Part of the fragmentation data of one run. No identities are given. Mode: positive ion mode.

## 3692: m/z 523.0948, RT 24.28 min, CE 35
peaks <- data.frame(Mz = c(157.1761, 166.0202, 174.8039, 229.1891, 241.2019, 320.2507, 342.9720, 343.8101, 351.8075, 361.0635, 361.6739, 376.3310, 408.1258, 419.0060, 424.6641, 427.1529, 433.2429, 451.1901, 462.9951, 479.1292, 482.1520, 486.4490, 487.4711, 494.2300, 497.7001, 505.1322, 513.9926),
  relInt = c(3, 6, 2, 3, 2, 11, 8, 8, 3, 100, 7, 3, 5, 3, 5, 5, 7, 11, 27, 10, 6, 2, 4, 13, 20, 43, 9))

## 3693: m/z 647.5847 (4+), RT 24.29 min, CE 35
peaks <- data.frame(Mz = c(302.1703, 572.7048, 588.6065, 597.1375, 601.4478, 602.1981, 611.2051, 637.5410, 639.7379, 695.3470, 701.0955, 711.3279, 712.2165, 715.0490, 716.3843, 720.4736, 726.1659, 748.2173, 753.8826, 757.2658, 757.8751, 763.1928, 763.9890, 814.5992, 815.3443, 1879.9669, 1893.2135, 1931.5116, 1957.9784, 1960.7775, 1966.9091, 1968.0406, 1971.5377, 1980.0360, 1986.6746, 1999.7238),
  relInt = c(7, 24, 6, 23, 39, 15, 26, 7, 6, 7, 19, 8, 7, 7, 7, 16, 8, 7, 9, 26, 28, 100, 10, 9, 6, 11, 12, 17, 6, 29, 22, 20, 54, 7, 7, 36))

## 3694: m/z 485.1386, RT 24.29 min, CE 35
peaks <- data.frame(Mz = c(146.8878, 304.7614, 321.7852, 322.9353, 324.1593, 325.1628, 357.6581, 364.2354, 387.7166, 388.3272, 451.0532, 457.1695, 469.1379, 476.5258),
  relInt = c(2, 7, 4, 22, 50, 100, 11, 4, 20, 6, 3, 3, 8, 6))

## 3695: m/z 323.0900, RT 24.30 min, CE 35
peaks <- data.frame(Mz = c(146.0213, 193.0818, 193.9724, 244.2212, 263.1139, 281.9172, 287.1969, 304.8496, 314.0428, 314.8220, 317.0229),
  relInt = c(63, 2, 3, 2, 3, 2, 2, 100, 2, 3, 2))

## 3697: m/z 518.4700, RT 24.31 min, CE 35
peaks <- data.frame(Mz = c(148.1197, 155.0304, 284.2043, 302.1691, 303.2050, 304.2011, 385.1025, 421.8746, 430.4790, 448.5319, 452.7598, 458.2873, 468.5232, 470.1781, 473.0887, 474.4743, 475.2954, 478.1242, 484.4434, 489.0989, 490.3875, 492.2701, 496.4897, 507.2756),
  relInt = c(2, 7, 21, 33, 9, 3, 7, 4, 4, 10, 12, 40, 7, 5, 4, 12, 3, 11, 4, 100, 13, 15, 3, 3))

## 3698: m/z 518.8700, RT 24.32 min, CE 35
peaks <- data.frame(Mz = c(284.0944, 302.2286, 303.3763, 413.3657, 430.2562, 451.7586, 452.9736, 458.3353, 459.0679, 472.8161, 475.0220, 475.9843, 478.0172, 483.9310, 485.9168, 489.3111, 491.2231, 491.9549, 501.0395, 506.1695, 509.1729, 510.5262),
  relInt = c(20, 19, 6, 2, 2, 8, 6, 34, 9, 5, 5, 2, 8, 7, 5, 100, 4, 4, 3, 2, 4, 3))

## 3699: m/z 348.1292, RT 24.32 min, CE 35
peaks <- data.frame(Mz = c(203.0411, 214.1461, 231.0692, 259.0258, 277.1442, 303.0900, 304.2928, 330.0219),
  relInt = c(8, 6, 6, 45, 46, 100, 4, 6))

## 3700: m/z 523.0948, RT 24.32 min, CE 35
peaks <- data.frame(Mz = c(203.1896, 213.8994, 303.3710, 320.3326, 361.1441, 407.0724, 408.2706, 419.2460, 479.3195, 501.0899, 504.3113, 509.7483, 514.0685),
  relInt = c(4, 8, 7, 7, 100, 8, 11, 10, 11, 27, 11, 21, 16))

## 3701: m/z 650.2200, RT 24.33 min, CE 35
peaks <- data.frame(Mz = c(305.1158, 311.3633, 323.0544, 383.7621, 461.2467, 485.0442, 517.4917, 526.5932, 578.1913, 604.1904, 613.8040, 622.4810, 632.2644),
  relInt = c(27, 10, 74, 31, 21, 59, 18, 84, 100, 11, 66, 46, 31))

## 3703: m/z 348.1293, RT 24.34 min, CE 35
peaks <- data.frame(Mz = c(203.1593, 214.0957, 231.1050, 259.1255, 277.1633, 302.1066, 303.1597, 304.1213, 330.1959),
  relInt = c(11, 4, 12, 47, 43, 7, 100, 6, 7))

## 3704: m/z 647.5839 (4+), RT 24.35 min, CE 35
peaks <- data.frame(Mz = c(474.9902, 564.5988, 572.5288, 589.7001, 601.7203, 639.8658, 686.6449, 700.8410, 720.1065, 757.7738, 763.2215, 764.1196, 808.7048, 814.5045, 821.6863, 1797.2079, 1863.2321, 1918.0492, 1920.4435, 1930.0573, 1934.2489, 1934.8939, 1937.6116, 1946.9159, 1956.4050, 1960.0598, 1960.9724, 1971.1122, 1974.8323, 1982.5120, 1983.5823, 1984.7815, 1989.4894, 1992.3773, 1996.1410, 1998.9304),
  relInt = c(3, 5, 3, 4, 20, 5, 3, 5, 3, 16, 32, 7, 5, 7, 4, 4, 3, 4, 5, 5, 4, 4, 18, 14, 10, 5, 5, 6, 24, 4, 100, 16, 4, 15, 36, 13))

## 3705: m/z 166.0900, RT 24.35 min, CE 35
peaks <- data.frame(Mz = c(119.9284, 148.8889),
  relInt = c(100, 9))

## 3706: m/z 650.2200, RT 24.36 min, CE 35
peaks <- data.frame(Mz = c(199.0383, 305.1748, 322.9387, 458.0446, 469.7875, 484.8195, 486.7447, 488.3464, 509.3209, 629.9111, 632.4434, 638.5831),
  relInt = c(94, 100, 71, 24, 36, 73, 56, 22, 32, 67, 43, 86))

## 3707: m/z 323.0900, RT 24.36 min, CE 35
peaks <- data.frame(Mz = c(146.0015, 192.9310, 194.0119, 244.2768, 262.8362, 304.9013, 306.3617),
  relInt = c(86, 3, 3, 4, 2, 100, 2))

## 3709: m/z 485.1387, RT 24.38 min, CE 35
peaks <- data.frame(Mz = c(146.0089, 305.2004, 323.0617, 467.0059),
  relInt = c(2, 5, 100, 2))

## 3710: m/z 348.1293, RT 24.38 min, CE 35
peaks <- data.frame(Mz = c(203.1151, 214.1438, 231.0690, 259.0645, 277.1223, 302.1950, 303.1775, 304.1086, 330.2416),
  relInt = c(6, 2, 10, 50, 48, 7, 100, 4, 5))

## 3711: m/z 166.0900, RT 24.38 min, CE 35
peaks <- data.frame(Mz = c(119.9411, 147.7997, 148.8635),
  relInt = c(100, 3, 9))

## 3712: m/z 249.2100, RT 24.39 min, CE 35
peaks <- data.frame(Mz = c(100.9473, 114.8392, 116.9534, 150.9938, 172.0714, 173.0020, 174.8972, 175.8815, 177.1412, 193.0911, 203.7799, 217.9336, 228.1581, 231.0634, 239.8384),
  relInt = c(9, 52, 10, 3, 6, 100, 32, 4, 4, 7, 3, 3, 4, 56, 3))

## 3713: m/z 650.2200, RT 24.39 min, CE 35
peaks <- data.frame(Mz = c(484.3318, 518.2949, 559.7009, 614.1623, 632.2211, 636.6526, 638.3277),
  relInt = c(7, 56, 10, 100, 34, 8, 51))

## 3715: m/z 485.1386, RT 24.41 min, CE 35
peaks <- data.frame(Mz = c(145.9690, 305.0334, 322.9972, 469.3838, 478.4899),
  relInt = c(4, 9, 100, 2, 3))

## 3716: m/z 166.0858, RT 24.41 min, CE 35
peaks <- data.frame(Mz = c(119.9500, 148.8788),
  relInt = c(100, 11))

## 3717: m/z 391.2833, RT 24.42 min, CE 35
peaks <- data.frame(Mz = c(114.1249, 149.0204, 150.0340, 167.2056, 167.9656, 175.1066, 194.9542, 207.1973, 226.2298, 230.1499, 233.2337, 241.1963, 245.2160, 260.1379, 269.0677, 278.2440, 280.0774, 283.7451, 285.0123, 286.9344, 288.8372, 302.1760, 303.3140, 331.8098, 340.9794, 344.7430, 346.8462, 347.9998, 356.8301, 360.1833, 373.7155, 374.3165, 375.1433, 376.0943, 383.6649, 385.2166),
  relInt = c(2, 78, 12, 32, 29, 6, 12, 5, 3, 50, 14, 9, 14, 8, 8, 5, 100, 5, 5, 7, 4, 6, 6, 3, 22, 3, 4, 6, 23, 4, 15, 17, 4, 9, 65, 64))

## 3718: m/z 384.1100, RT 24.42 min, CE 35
peaks <- data.frame(Mz = c(252.1486, 366.3568),
  relInt = c(100, 2))

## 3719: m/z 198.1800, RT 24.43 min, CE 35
peaks <- data.frame(Mz = c(66.9515, 68.9706, 81.0605, 82.9983, 87.9977, 92.9568, 94.8853, 99.8596, 107.0900, 111.0813, 124.9099, 127.8264, 136.9627, 156.8390, 163.1207, 168.0347, 177.9017),
  relInt = c(10, 18, 24, 54, 100, 30, 59, 45, 99, 17, 100, 11, 10, 35, 40, 26, 38))

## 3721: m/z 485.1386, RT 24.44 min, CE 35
peaks <- data.frame(Mz = c(305.0845, 323.1448, 414.9841, 478.7679),
  relInt = c(4, 100, 5, 8))

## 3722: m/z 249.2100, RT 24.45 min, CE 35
peaks <- data.frame(Mz = c(114.8927, 119.9676, 172.2246, 172.9629, 175.0278, 193.2113, 203.1768, 216.8687, 230.9919),
  relInt = c(22, 3, 10, 100, 6, 5, 9, 2, 33))

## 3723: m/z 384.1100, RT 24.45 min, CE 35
peaks <- data.frame(Mz = c(252.0625, 366.2128),
  relInt = c(100, 3))

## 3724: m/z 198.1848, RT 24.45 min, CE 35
peaks <- data.frame(Mz = c(66.9322, 73.9598, 79.1152, 80.9549, 82.0870, 82.9997, 85.9363, 88.0610, 91.0559, 92.8734, 94.8970, 96.0742, 97.0200, 99.0765, 100.0293, 107.0824, 108.8922, 111.0287, 114.0626, 120.9577, 123.1471, 123.8745, 124.9631, 128.1147, 133.9893, 135.1253, 137.0397, 138.9683, 140.9293, 153.8200, 156.1974, 156.8805, 161.9730, 163.1088, 180.0573),
  relInt = c(5, 3, 4, 30, 8, 100, 12, 3, 13, 30, 100, 17, 95, 11, 16, 43, 9, 72, 44, 68, 5, 4, 62, 41, 10, 24, 5, 16, 2, 9, 13, 38, 11, 14, 74))

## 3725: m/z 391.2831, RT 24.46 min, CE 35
peaks <- data.frame(Mz = c(144.9115, 148.8570, 150.0466, 166.8466, 168.0815, 211.1386, 213.0961, 216.7597, 226.8681, 229.8794, 233.1211, 240.8795, 245.1738, 260.9684, 261.8013, 271.0940, 279.1259, 279.9422, 289.1234, 304.2386, 316.0605, 327.7811, 332.0386, 342.1422, 350.9568, 374.0988, 375.2276, 379.0658, 381.4384),
  relInt = c(3, 93, 37, 24, 3, 4, 14, 6, 10, 27, 18, 7, 22, 100, 22, 5, 29, 40, 11, 7, 8, 23, 13, 5, 11, 56, 3, 47, 37))

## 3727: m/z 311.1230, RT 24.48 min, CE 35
peaks <- data.frame(Mz = c(136.0709, 164.9761, 182.0441, 248.0318, 294.2430),
  relInt = c(5, 14, 100, 2, 7))

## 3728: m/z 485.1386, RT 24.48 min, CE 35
peaks <- data.frame(Mz = c(166.1766, 227.0567, 229.2681, 303.3281, 305.1351, 306.2080, 314.1368, 320.9910, 323.1526, 324.1433, 444.1790, 467.0271, 467.9724, 477.4422, 479.4372, 480.1455),
  relInt = c(2, 4, 5, 3, 13, 15, 4, 2, 42, 100, 3, 5, 3, 6, 5, 11))

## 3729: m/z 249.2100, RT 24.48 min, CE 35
peaks <- data.frame(Mz = c(116.8952, 158.9233, 173.0059, 174.8225, 193.1370, 213.2307, 220.8681, 231.0104),
  relInt = c(5, 2, 100, 10, 4, 2, 3, 17))

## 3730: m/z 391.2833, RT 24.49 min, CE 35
peaks <- data.frame(Mz = c(127.0720, 149.0190, 149.9737, 195.1379, 213.1319, 226.9760, 233.2055, 240.8910, 258.2177, 261.2310, 279.9252, 289.0434, 334.8891, 348.2811, 374.0106, 381.4062, 383.6596, 384.9325),
  relInt = c(10, 57, 33, 14, 9, 15, 20, 13, 11, 41, 51, 58, 12, 10, 65, 10, 100, 52))

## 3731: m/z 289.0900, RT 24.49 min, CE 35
peaks <- data.frame(Mz = c(127.0094, 193.0752, 243.0365, 245.2315, 267.0179, 270.8452, 280.0609),
  relInt = c(100, 3, 6, 4, 5, 3, 3))

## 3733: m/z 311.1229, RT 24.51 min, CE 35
peaks <- data.frame(Mz = c(135.9903, 165.0312, 182.0422, 247.9128, 264.9472, 293.0330, 294.0389, 295.0914),
  relInt = c(5, 19, 100, 2, 2, 6, 8, 2))

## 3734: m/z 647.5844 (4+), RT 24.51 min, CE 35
peaks <- data.frame(Mz = c(572.7745, 596.8156, 601.4044, 602.3594, 611.6402, 700.9963, 711.3062, 711.9318, 720.2638, 753.9407, 757.8582, 763.0284, 763.8985, 808.5867, 1808.7501, 1843.8256, 1869.3463, 1897.9910, 1908.3749, 1947.4550, 1953.4539, 1960.1531, 1961.9274, 1964.7760, 1965.4991, 1968.8513, 1970.2501, 1974.4266, 1981.3533, 1986.1954, 1989.8230, 1990.7273, 1992.7284, 1996.1077, 1997.8147, 1999.0115),
  relInt = c(4, 4, 9, 3, 3, 4, 4, 3, 5, 3, 6, 19, 3, 3, 47, 3, 12, 4, 5, 3, 4, 8, 8, 4, 5, 4, 6, 6, 17, 100, 35, 6, 35, 5, 76, 10))

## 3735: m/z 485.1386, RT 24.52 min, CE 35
peaks <- data.frame(Mz = c(147.0827, 166.0177, 175.1761, 298.1796, 302.9328, 305.0231, 323.0135, 324.1311, 339.2333, 348.7505, 426.9124, 444.5269, 445.1621, 464.0266, 468.0181, 475.3662, 477.9503, 479.3080),
  relInt = c(8, 6, 5, 18, 11, 22, 52, 100, 6, 17, 11, 29, 8, 4, 14, 7, 17, 39))

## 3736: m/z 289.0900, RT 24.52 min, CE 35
peaks <- data.frame(Mz = c(126.9751, 135.0041, 224.8268, 271.2646),
  relInt = c(100, 2, 3, 9))

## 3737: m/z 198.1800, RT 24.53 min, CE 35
peaks <- data.frame(Mz = c(67.0693, 68.9792, 72.0134, 77.0049, 78.8911, 80.9858, 84.9303, 91.0890, 92.9149, 94.9927, 100.1334, 107.0656, 110.9848, 112.0327, 113.9463, 121.1066, 124.0290, 125.0668, 128.1588, 135.0374, 138.0387, 152.1373, 156.2055, 156.9671, 162.9145, 175.0077, 179.9724, 181.0494),
  relInt = c(22, 67, 13, 7, 70, 23, 17, 5, 37, 36, 10, 58, 100, 16, 31, 79, 24, 15, 14, 16, 50, 10, 34, 23, 9, 13, 67, 34))

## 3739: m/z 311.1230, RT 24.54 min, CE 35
peaks <- data.frame(Mz = c(135.9860, 165.0489, 182.0053, 248.0636, 265.0605, 275.1909, 293.1039, 294.0125),
  relInt = c(6, 21, 100, 3, 3, 2, 5, 12))

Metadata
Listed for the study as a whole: food metagenome, blank sample
MS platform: LTQ-FT (Thermo Fisher Scientific)
Sample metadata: organism: food metagenome; food: Tofu
Data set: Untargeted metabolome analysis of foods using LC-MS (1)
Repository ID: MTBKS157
